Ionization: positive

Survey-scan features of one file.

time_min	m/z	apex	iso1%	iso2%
18.11	479.731	9.1e0	-	-
18.12	247.871	2.2e1	-	-
18.12	136.466	1.2e1	-	-
18.12	270.885	1.0e1	-	-
18.12	538.708	8.1e0	-	-
18.13	256.894	2.9e1	-	-
18.13	140.957	1.7e1	-	-
18.13	277.862	1.1e1	-	-
18.14	115.968	4.8e1	-	-
18.14	276.892	3.2e1	-	-
18.14	165.987	8.7e0	-	-
18.14	365.775	8.1e0	-	-
18.15	143.960	4.6e1	-	-
18.15	100.507	2.2e1	-	-
18.15	109.026	1.0e1	-	-
18.16	244.875	2.8e1	-	-
18.16	481.730	1.6e1	-	-
18.16	264.871	1.1e1	-	-
18.17	509.723	2.1e1	-	-
18.17	217.859	1.1e1	-	-
18.18	361.807	1.5e1	-	-
18.20	117.936	2.7e1	-	-
18.20	305.905	2.5e1	-	-
18.20	112.015	1.8e1	-	-
18.21	110.517	8.1e0	-	-
18.21	244.871	2.1e1	-	-
18.21	100.511	1.8e1	-	-
18.21	126.964	1.5e1	-	-
18.21	131.931	1.3e1	-	-
18.22	117.964	1.3e1	-	-
18.23	154.986	6.1e1	-	-
18.23	156.968	2.2e1	-	-
18.24	276.898	2.6e1	-	-
18.24	193.925	2.0e1	-	-
18.25	291.866	1.2e1	-	-
18.26	146.933	9.1e0	-	-
18.27	112.020	1.1e1	-	-
18.27	135.948	1.2e1	-	-
18.28	117.940	2.0e1	-	-
18.28	140.994	1.3e1	-	-
18.28	480.707	1.0e1	-	-
18.28	293.847	9.0e0	-	-
18.28	155.975	8.1e0	-	-
18.29	111.973	3.5e1	-	-
18.30	131.970	9.1e0	-	-
18.31	176.970	8.3e0	-	-
18.32	143.959	4.5e1	-	-
18.32	154.993	3.0e1	-	-
18.32	263.864	3.0e1	-	-
18.32	262.859	1.4e1	-	-
18.32	114.966	3.3e1	-	-
18.33	287.887	3.4e1	-	-
18.34	100.509	1.4e1	-	-
18.34	256.886	1.3e1	-	-
18.34	137.964	9.4e0	-	-
18.36	145.931	3.1e1	-	-
18.36	303.879	2.1e1	-	-
18.36	171.996	1.0e1	-	-
18.38	143.960	4.8e1	-	-
18.38	117.933	1.9e1	-	-
18.38	158.009	1.3e1	-	-
18.38	107.954	1.1e1	-	-
18.38	140.993	1.0e1	-	-
18.39	155.001	1.2e1	-	-
18.42	131.974	1.1e1	-	-
18.43	236.939	8.1e0	-	-
18.44	114.970	2.8e1	-	-
18.45	408.786	3.7e1	-	-
18.48	145.933	3.9e1	-	-
18.49	111.024	1.0e1	-	-
18.49	244.873	8.1e0	-	-
18.50	118.945	3.3e1	-	-
18.51	128.953	6.0e1	-	-
18.53	408.790	1.9e1	-	-
18.56	100.930	1.3e1	-	-
18.57	163.941	1.7e1	-	-
18.59	144.958	9.2e0	-	-
18.61	246.865	2.9e1	-	-
18.61	114.975	1.8e1	-	-
18.61	453.773	1.2e1	-	-
18.65	146.938	2.7e1	-	-
18.65	182.984	2.3e1	-	-
18.65	100.935	1.4e1	-	-
18.65	107.948	1.3e1	-	-
18.67	145.929	3.4e1	-	-
18.68	117.936	2.9e1	-	-
18.70	135.948	2.4e1	-	-
18.70	184.989	9.1e0	-	-
18.70	158.006	8.1e0	-	-
18.71	262.855	8.6e0	-	-
18.72	117.933	2.8e1	-	-
18.73	142.960	3.6e1	-	-
18.73	408.784	1.5e1	-	-
18.73	107.950	1.2e1	-	-
18.74	146.943	1.9e1	-	-
18.76	241.881	1.4e1	-	-
18.77	118.944	4.8e1	-	-
18.78	139.965	3.2e1	-	-
18.79	163.937	1.8e1	-	-
18.80	111.972	1.2e1	-	-
18.81	135.947	3.2e1	-	-
18.81	117.939	2.8e1	-	-
18.85	146.941	2.2e1	-	-
18.85	145.965	8.9e0	-	-
18.87	159.969	1.7e1	-	-
18.87	114.967	2.0e1	-	-
18.90	128.950	5.0e1	-	-
18.90	111.968	9.1e0	-	-
18.92	145.932	4.5e1	-	-
18.92	100.932	1.4e1	-	-
18.93	276.903	1.0e1	-	-
18.96	118.943	4.5e1	-	-
18.96	163.945	2.2e1	-	-
18.96	142.960	2.1e1	-	-
18.96	263.874	1.4e1	-	-
18.97	186.954	3.1e1	-	-
18.98	143.959	3.5e1	-	-
18.98	182.958	1.1e1	-	-
19.01	408.787	1.0e1	-	-
19.03	186.961	3.4e1	-	-
19.03	159.970	2.2e1	-	-
19.04	135.945	3.6e1	-	-
19.04	146.940	1.9e1	-	-
19.06	117.936	3.3e1	-	-
19.07	195.913	8.1e0	-	-
19.08	262.857	1.3e1	-	-
19.09	130.965	4.1e1	-	-
19.09	258.892	2.2e1	-	-
19.10	143.960	3.0e1	-	-
19.11	114.967	1.4e1	-	-
19.14	139.962	2.1e1	-	-
19.14	146.939	2.3e1	-	-
19.15	142.963	2.2e1	-	-
19.18	135.948	3.7e1	-	-
19.20	128.953	3.6e1	-	-
19.21	186.957	3.0e1	-	-
19.21	114.970	1.2e1	-	-
19.22	117.938	3.6e1	-	-
19.24	453.776	9.1e0	-	-
19.26	163.944	2.2e1	-	-
19.27	107.951	2.1e1	-	-
19.27	258.894	1.9e1	-	-
19.28	100.934	1.2e1	-	-
19.31	184.982	9.1e0	-	-
19.31	117.939	3.1e1	-	-
19.32	114.970	1.5e1	-	-
19.33	145.931	4.9e1	-	-
19.34	408.779	9.1e0	-	-
19.36	263.862	1.5e1	-	-
19.37	146.937	1.4e1	-	-
19.37	241.883	1.3e1	-	-
19.38	135.946	3.3e1	-	-
19.41	139.965	1.3e1	-	-
19.43	195.920	1.0e1	-	-
19.43	154.976	9.1e0	-	-
19.46	145.938	4.6e1	-	-
19.47	112.955	1.0e1	-	-
